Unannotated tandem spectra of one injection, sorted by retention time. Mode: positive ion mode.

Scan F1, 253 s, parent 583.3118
86.0976:7 110.1057:4 119.0846:6 125.0982:6 162.9167:4 169.0909:4 189.1307:4 191.0302:4 197.0482:4 211.0312:4 211.0646:4 213.1268:4 227.1299:4 241.0980:4 325.1840:5 337.1125:11 352.2195:4 381.2036:6 409.1582:4 409.2204:11 437.2141:4 448.7139:4 481.7851:4 519.3234:4 543.0571:4 569.3059:4 581.3433:9 583.3118:100

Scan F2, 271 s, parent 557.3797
78.0422:3 96.0505:6 105.0341:4 105.0691:5 107.0866:3 124.1254:4 126.0527:3 151.0764:5 168.0648:6 198.0808:5 213.1198:5 216.0951:4 234.0975:11 252.1254:3 253.1085:3 301.1258:3 306.2819:100 307.2843:16 308.2883:4 321.2035:3 341.2054:3 351.1732:3 465.2857:3 473.3429:18 521.3542:7 555.2370:4 555.3698:4 557.3875:4

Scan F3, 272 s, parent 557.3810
79.0532:6 125.0964:7 127.0783:5 143.1091:6 153.0930:7 168.0677:5 170.0869:5 171.1024:6 184.1393:5 188.1428:5 195.1269:5 198.0748:9 220.1389:5 234.0985:20 306.2310:5 306.2811:100 307.2823:35 348.2906:6 393.1931:5 419.1871:5 473.3365:13 484.2505:5 503.3550:6 534.7979:5 555.2604:7 555.3112:5 555.3734:7 557.3890:5

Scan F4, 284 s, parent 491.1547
105.0340:20 106.0372:2 149.0608:20 150.0646:2 160.9921:9 179.0028:7 197.0132:7 215.0238:5 249.0445:1 267.0556:2 285.0663:1 334.0981:100 335.1011:10 336.0954:2 371.0808:2 475.1095:4 476.1122:1

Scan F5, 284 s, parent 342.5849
77.0386:8 81.0334:4 95.0501:2 95.0849:1 105.0341:100 106.0374:7 132.9755:1 149.0605:59 150.0639:7 163.0770:6 194.9732:3 195.0121:1 197.9484:1 204.9730:2 212.9874:3 214.9858:1 239.0043:4 263.0238:1 265.0176:11 267.0178:5 269.0293:1 281.0335:3 283.0281:40 284.0287:4 285.0289:4 287.0260:3 289.0197:1 340.1165:1

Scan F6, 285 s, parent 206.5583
77.0377:5 95.0521:6 102.9464:5 105.0108:3 105.0334:100 106.0362:17 106.9789:4 117.0042:3 121.0629:5 125.9846:4 135.0915:3 137.1324:3 147.9865:5 148.0543:3 148.9893:3 150.9742:3 151.1227:2 160.9208:2 160.9934:10 165.0304:6 165.9958:5 179.0056:13 194.9809:11 195.0497:4 197.0123:36 198.0071:3 200.9831:6

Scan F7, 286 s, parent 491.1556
77.0392:2 85.0285:1 104.1070:2 105.0342:15 125.0004:1 149.0607:18 150.0647:3 160.9921:6 179.0027:7 184.0749:6 197.0124:5 215.0235:5 249.0473:1 285.0669:2 334.0979:100 335.1008:9 336.0969:2 345.0696:1 371.0806:2 475.1104:3

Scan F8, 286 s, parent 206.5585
77.0392:10 105.0341:100 109.1045:7 112.0813:7 117.0020:5 125.9974:7 144.0014:4 148.9838:5 150.0731:5 150.0919:4 150.1255:5 160.9938:27 178.9292:4 178.9775:5 179.0056:23 179.0594:4 184.0070:5 195.0506:6 196.9499:4 197.0151:37 198.0137:5

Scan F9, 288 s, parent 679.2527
128.0682:9 149.0594:19 149.1007:6 151.1104:7 178.9999:12 179.0565:7 200.9828:6 227.0643:7 239.1562:6 272.0285:8 277.1434:8 282.1175:6 283.0290:7 306.1382:7 337.1074:97 338.1096:10 365.1388:100 366.1425:28 367.1480:14 367.2310:8 577.2809:6 583.1608:10 619.2231:21 620.2364:13 637.2094:7 670.4079:6 676.3918:13 677.1888:7

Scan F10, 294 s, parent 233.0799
84.9617:6 95.0527:9 105.0333:9 109.0645:9 111.0834:6 123.0801:15 131.0840:11 140.0559:7 151.9168:10 160.0854:6 162.0060:8 162.9578:6 167.1458:7 174.0728:5 179.0071:8 215.0211:10 233.0827:100

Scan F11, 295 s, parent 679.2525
93.0691:7 95.0476:8 95.0873:7 97.0263:8 137.0966:11 163.0641:7 183.0185:6 189.9368:6 227.1358:15 264.2442:7 266.1667:7 285.1920:7 294.1764:7 337.0316:7 337.1078:44 338.1210:6 361.2051:7 365.1414:100 365.2706:6 366.1411:24 369.2797:8 391.1678:7 400.2284:7 443.2087:7 515.3186:12 664.4207:7 677.3798:26 677.4349:10

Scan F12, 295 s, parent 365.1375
82.0731:6 84.9646:4 105.0700:5 117.0738:6 143.0373:6 150.1407:5 154.9348:8 161.0615:6 161.1306:6 172.9502:6 173.1383:6 174.0499:6 183.1196:6 197.0225:4 202.0616:5 243.1044:6 252.1864:6 261.1067:9 264.2817:5 292.8597:6 313.1734:6 318.2117:4 337.1453:4 341.1349:8 348.3796:7 363.2330:12 363.2928:5 365.1405:100

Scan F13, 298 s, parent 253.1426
79.0529:12 86.1041:4 100.9930:15 105.0381:12 110.9733:9 115.0747:14 121.1016:15 123.0414:9 126.8958:9 133.0982:4 156.9442:9 156.9864:12 166.8141:11 195.1013:12 197.0779:11 199.0723:10 206.0352:4 209.1230:11 219.2139:6 234.0088:6 235.1979:9 237.1186:10 250.0441:8 253.1446:100

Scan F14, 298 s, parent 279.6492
81.0683:44 85.0625:25 105.0344:22 111.0488:23 111.0800:28 112.9929:27 118.9206:78 123.1445:24 125.0006:38 131.0057:26 136.9297:22 149.0567:23 154.9424:36 158.1086:24 162.9493:52 169.0305:21 184.0772:33 228.9802:21 232.9971:22 240.0295:23 240.0997:100 240.7838:21 241.1072:28 250.9590:23 258.9632:25 259.0633:21 261.2187:23 271.1389:42

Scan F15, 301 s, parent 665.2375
80.0535:5 105.0713:3 109.0662:4 123.0455:3 149.0658:2 155.1008:6 183.0052:3 196.0784:3 199.1248:3 227.1219:3 252.1215:3 271.1781:3 277.9868:3 336.8181:3 337.1075:60 338.1084:10 351.1223:100 351.2146:3 352.0919:3 352.1227:16 353.1250:3 367.1838:3 397.7184:3 422.1944:3 446.3105:3 522.3140:3 529.2014:3 662.4668:3

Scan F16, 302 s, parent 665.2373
85.0677:2 89.0599:6 102.0724:3 133.0870:3 136.0692:3 157.0561:2 166.0948:3 178.1187:3 196.0881:3 209.0776:2 239.1071:2 246.7778:3 255.0946:2 294.8582:3 335.2363:2 337.1057:56 338.1074:9 351.1226:100 352.1258:18 353.1237:3 355.1255:2 411.1235:2 425.0415:2 436.1927:3 451.2729:2 503.3049:2 653.6639:3 663.3156:2

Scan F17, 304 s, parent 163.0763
77.0334:11 100.9899:20 105.0333:80 106.0384:10 107.0911:14 109.0702:9 116.9716:8 119.0526:43 120.0545:13 152.9766:7 163.0790:100

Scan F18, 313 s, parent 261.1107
95.0874:8 128.0678:7 146.0482:6 149.0962:7 163.1132:6 177.8929:9 179.1144:8 195.0181:9 201.0039:6 203.0151:8 221.0831:8 227.0382:5 261.1079:100

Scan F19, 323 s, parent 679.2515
133.0869:2 149.0594:1 177.1147:1 319.1935:2 335.2216:2 337.1060:62 337.2045:4 337.2379:1 338.1093:12 339.1150:1 355.2214:2 365.1376:100 366.1418:20 367.1422:3 676.3998:2 677.4326:1

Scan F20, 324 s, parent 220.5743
77.0397:38 81.0406:6 82.9584:5 105.0341:100 106.0381:15 106.1074:4 110.9557:7 123.0743:6 131.0492:5 132.9738:6 138.9588:6 142.9395:6 150.9927:6 153.9919:5 154.9792:5 160.9933:49 161.0985:12 163.0794:12 179.0021:24 180.8320:6 184.0050:6 196.9680:6 197.0135:34 200.0693:6 200.9850:4 212.9861:9 215.0225:32 219.0345:7

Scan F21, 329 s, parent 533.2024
105.0338:33 106.0370:4 149.0614:4 160.9923:9 163.0767:29 164.0792:4 179.0030:11 197.0129:6 215.0252:7 240.0932:1 249.0970:1 301.1111:19 302.1110:2 319.0488:1 362.1292:100 363.1328:7 364.1279:2 365.1275:1 381.1068:3 399.1109:3 503.1404:14 504.1394:4 507.1325:1 521.1488:5

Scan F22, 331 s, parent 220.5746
77.0398:20 91.0540:5 94.9860:7 95.0481:7 103.9072:7 105.0335:100 106.0391:7 142.9798:6 147.9830:10 150.0016:8 154.9798:6 157.0444:8 160.9922:30 161.9921:5 163.0380:6 163.0775:18 164.0812:7 179.0013:21 179.9976:4 180.9258:4 194.9832:3 197.9888:5 198.0252:4 210.0004:5 212.9814:9 214.9838:6 215.0249:26 216.0323:11

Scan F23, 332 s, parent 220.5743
105.0332:100 106.0381:4 109.1068:6 111.1172:3 113.0657:7 115.0519:4 123.0111:3 139.9995:4 143.1030:4 144.9938:5 151.1156:3 155.9481:5 155.9920:5 157.0204:4 160.9895:7 161.1313:4 161.9935:7 163.0524:4 163.0796:23 168.0775:7 175.9986:4 179.0067:5 183.0324:4 197.0072:13 212.9937:8 215.0234:35 215.9838:4 218.0710:8

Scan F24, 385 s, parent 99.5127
78.9986:22 79.9946:11 87.0027:19 88.0054:11 88.9601:8 90.0040:15 97.0105:100

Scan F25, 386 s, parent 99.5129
80.9704:6 83.0466:23 83.9987:18 87.0057:20 88.0044:63 88.9251:23 89.0041:20 92.9486:17 96.0093:16 97.0080:100 98.0127:16

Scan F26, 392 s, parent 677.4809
97.1039:3 102.0679:3 115.0373:3 117.0682:3 149.0622:4 149.0969:2 165.1636:3 176.9739:3 209.0827:3 243.1061:3 263.0868:2 274.0207:2 315.0538:2 317.1598:3 337.1059:9 337.1955:3 338.1125:5 365.1376:23 366.1374:4 389.2555:2 445.2889:2 489.3241:2 490.1682:4 498.4968:3 617.3102:3 639.3115:2 673.9163:3 677.4819:100

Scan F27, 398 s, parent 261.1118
88.9298:12 92.9014:8 97.0628:6 109.0665:15 135.0086:16 147.0138:9 177.9965:8 189.9814:15 190.9632:9 191.9617:8 261.1087:100

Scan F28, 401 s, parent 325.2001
97.1038:17 113.9940:14 121.1004:11 131.0558:16 139.1792:5 157.0510:10 161.9141:17 174.9895:9 195.0940:13 195.1357:11 199.1051:15 208.0899:16 212.1309:20 220.8711:27 237.1098:8 257.1200:13 263.8947:16 264.1081:18 325.1976:100

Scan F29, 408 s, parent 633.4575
107.0869:6 121.0953:8 133.0342:8 146.9734:7 164.9502:7 178.0841:6 196.9057:7 209.0824:6 228.0553:6 250.0482:7 265.2679:6 274.0906:7 281.1151:8 292.1646:6 307.0863:7 307.2611:6 328.1833:12 337.1018:9 395.1570:5 418.7544:7 427.2878:5 447.0839:8 447.1369:6 475.2566:7 487.6590:6 615.4411:7 631.3712:11 633.4600:100

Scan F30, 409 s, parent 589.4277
79.0527:3 98.0686:3 110.0727:4 111.0516:4 123.0444:4 133.0874:4 167.1034:4 219.1174:3 244.0099:3 261.2389:4 278.1322:3 279.0410:3 307.2589:5 315.0839:3 319.0680:3 335.1859:3 343.2262:4 355.1763:3 365.1034:3 388.2562:3 403.2332:3 433.8377:3 487.2974:3 529.6918:3 533.0184:3 586.4008:3 587.4019:4 589.4286:100

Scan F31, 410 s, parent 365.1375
78.0998:2 79.0533:2 83.0088:2 84.0865:3 89.0214:2 105.0325:2 132.9980:2 142.9808:2 147.1146:2 159.0039:2 177.0563:2 191.0026:2 197.0656:2 201.1292:2 207.1390:2 213.2162:2 243.0979:2 258.0774:2 261.1071:2 279.1432:2 287.0607:2 287.2331:2 307.0766:3 317.1835:3 334.2535:3 337.2077:2 363.1662:3 365.1406:100

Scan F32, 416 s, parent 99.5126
78.9989:8 83.9982:9 88.0045:50 89.0044:24 96.9276:9 96.9398:7 96.9664:6 97.0094:100 97.9580:8 98.0055:48

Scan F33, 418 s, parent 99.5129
79.0018:20 82.0683:16 88.0049:65 89.0015:45 96.9861:18 97.0103:100 98.0078:26

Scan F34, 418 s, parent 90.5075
79.0012:87 83.9376:51 85.0212:100 87.0030:60 88.0060:87

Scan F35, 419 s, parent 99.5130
78.9947:12 79.9967:20 86.9217:5 88.0040:28 88.0381:7 97.0087:100 98.0066:31

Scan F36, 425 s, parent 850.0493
122.0676:9 131.0507:9 132.9977:10 165.0903:9 203.0782:9 228.9044:10 230.1410:9 246.9209:14 251.1909:9 282.9189:10 297.1208:9 301.1583:10 322.9280:11 423.3188:9 431.9570:16 450.4186:9 487.7698:9 497.9491:9 553.3138:10 560.7319:10 563.9562:10 606.0394:9 675.9575:15 751.0662:10 807.9971:100 808.0679:10 809.0069:15 850.0477:15

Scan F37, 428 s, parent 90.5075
78.5175:25 79.0001:43 88.0034:100

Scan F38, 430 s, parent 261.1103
81.0690:15 115.9660:3 133.0178:2 139.1123:6 174.1078:4 175.9715:7 179.0271:7 194.9778:5 195.0154:6 197.0037:11 215.0174:4 219.0204:7 236.9012:11 238.0049:4 249.8895:4 261.1122:100

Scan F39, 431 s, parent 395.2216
115.9788:15 143.0044:24 152.9956:21 155.9594:17 156.9803:29 158.9907:16 170.9982:20 174.9908:68 185.0114:22 187.0206:23 189.0103:18 191.0265:30 193.0019:17 203.0180:20 227.0613:17 230.0813:13 261.2465:15 308.1519:13 313.1691:18 331.1813:28 334.1840:17 349.1932:66 351.1833:15 367.2042:100 370.2371:17 377.3157:13 380.3225:20 393.2044:14

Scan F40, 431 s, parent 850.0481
85.0640:16 118.0782:10 123.0785:9 128.1359:8 140.1041:10 167.9373:10 185.0071:8 209.1192:9 212.9169:9 215.0323:9 227.9273:16 231.0748:11 239.0886:11 245.9376:15 276.1472:9 301.1499:8 343.0838:8 357.9568:13 375.2100:9 391.9395:8 391.9656:8 543.9606:20 563.9697:15 807.9238:9 808.0025:100 808.9944:27 847.6174:10 850.0543:20

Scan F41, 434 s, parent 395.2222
115.9678:17 116.9712:41 122.9742:22 131.0024:24 143.0007:20 153.0242:23 169.0539:21 173.0125:20 174.9902:53 176.9865:46 177.0043:29 185.0141:25 189.0068:18 199.0027:35 199.0298:29 203.0283:19 259.0880:17 311.1482:29 313.1681:82 331.1797:43 333.1747:19 349.1910:71 351.1791:20 366.9689:20 367.2042:100 369.1910:33 372.2025:19 393.2126:22

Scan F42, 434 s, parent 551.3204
95.0123:4 117.9607:7 133.9706:5 187.9527:4 190.9991:6 223.0650:8 225.0446:11 228.9181:7 249.0028:6 254.0414:4 271.1750:4 280.8832:4 281.0538:4 299.0633:5 299.2952:4 331.2196:4 337.1128:5 339.1846:5 350.3412:5 382.9579:6 469.9886:5 474.9828:5 481.5027:6 528.0024:9 541.4829:4 549.2767:6 549.3133:6 551.3203:100

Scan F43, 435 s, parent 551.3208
87.0505:3 95.0133:2 101.0601:3 113.1309:3 115.9644:6 133.0882:9 163.0680:2 177.1152:3 223.0695:4 225.0473:12 281.0553:3 299.0643:7 327.2021:2 355.0727:9 368.9700:3 371.0972:3 441.4687:3 449.2600:4 450.4682:5 472.4850:3 495.2086:3 509.4847:2 527.0233:4 527.9960:3 537.0067:3 549.3005:7 549.3435:3 551.3212:100

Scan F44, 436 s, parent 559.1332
80.9447:3 89.0617:4 90.0627:4 117.0746:4 145.0829:5 166.0976:4 171.1078:4 195.0206:3 199.9815:4 200.9868:4 214.0763:4 224.0610:5 232.1115:4 239.9952:4 277.0824:4 288.8801:4 337.1054:4 343.2682:5 356.0705:11 357.0403:5 358.0690:3 373.0945:4 479.2433:4 511.9864:4 522.3257:4 556.3699:5 556.4001:6 559.1317:100

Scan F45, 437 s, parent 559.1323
75.0426:6 107.0511:9 123.0453:10 132.9914:5 175.8731:7 207.0342:5 207.1037:6 207.1364:7 209.0146:6 223.0636:7 225.0401:9 225.0754:9 227.0455:7 231.7941:5 259.0267:9 261.0981:6 271.0578:5 279.2145:6 287.0100:8 287.9940:6 348.3253:6 368.2278:8 373.1049:7 444.8019:5 469.1866:6 474.1633:7 557.2925:11 559.1359:100

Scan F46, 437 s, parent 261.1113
92.0723:10 112.1180:8 115.9616:8 117.9920:8 121.9556:8 148.9801:8 160.9863:3 161.9977:8 179.2023:10 181.0061:7 184.9762:9 194.0113:9 198.0746:4 200.1258:20 201.1159:8 206.8901:8 209.1285:5 215.8950:9 219.0566:7 221.0216:4 233.9009:10 236.8828:7 238.8827:4 245.0701:7 261.1119:100

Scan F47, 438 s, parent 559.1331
97.0583:5 99.0432:6 123.0432:6 124.0480:6 149.0545:7 159.1217:9 181.0864:7 224.0636:12 225.0459:11 225.0696:10 226.0471:11 232.1187:7 255.0545:6 263.0871:7 299.0814:7 301.0600:7 312.1436:7 323.0044:6 355.0663:12 357.0643:6 373.1013:10 374.0993:9 392.1986:6 448.6612:8 512.6694:7 541.3669:9 557.3651:8 559.1342:100

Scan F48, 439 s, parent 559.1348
109.0999:9 116.0347:6 142.9799:8 147.0757:6 173.0646:8 177.0474:7 192.0011:7 195.1041:7 227.0483:11 228.0410:7 236.1412:8 267.0095:9 270.9603:7 277.2199:7 282.2773:7 299.0640:11 300.0754:10 305.0553:6 321.2517:10 325.0546:8 327.9303:6 357.0785:12 358.0774:15 371.1079:7 373.0037:9 449.0589:7 493.6786:6 559.1310:100

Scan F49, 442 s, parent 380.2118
128.9825:35 131.0001:81 140.9875:64 143.0018:37 153.0240:48 154.9643:59 167.0115:28 167.0363:26 170.9726:22 171.0001:48 185.0103:49 186.9875:28 187.0055:23 189.0068:59 191.0017:35 199.0240:51 201.0240:24 203.0226:54 207.0674:30 213.0449:23 217.0429:28 269.1056:27 337.1686:38 339.1871:42 341.1919:37 357.1986:100 358.2061:33 359.1926:26

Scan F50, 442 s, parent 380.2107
116.9873:26 131.0008:43 132.9965:18 143.0021:26 156.9774:15 170.9973:28 174.9926:48 179.0117:15 181.9926:16 189.0043:56 195.0712:14 197.0486:14 199.0034:20 205.0170:25 217.0387:17 223.1019:20 241.0889:26 253.0749:16 283.1219:19 303.1311:17 335.1474:16 337.1660:50 339.1831:35 341.1853:15 343.0893:14 357.1934:100 358.2062:23 359.1858:24

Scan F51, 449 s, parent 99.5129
78.9988:12 81.0559:5 83.9397:5 88.0052:37 89.0024:23 94.9416:5 97.0113:100 97.9540:7 98.0043:3

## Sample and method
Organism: Homo sapiens
Instrument: maXis
Preparation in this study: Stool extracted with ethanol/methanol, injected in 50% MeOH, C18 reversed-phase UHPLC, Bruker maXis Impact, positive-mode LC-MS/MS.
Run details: extract: ethanol extraction; material: stool; recent antibiotic use: <1 month
Dataset: CMI - UVA Fecal Metabolomics 10.11.2018
Tags: CMI, GNPS, Fecal, Metabolomics
Accession: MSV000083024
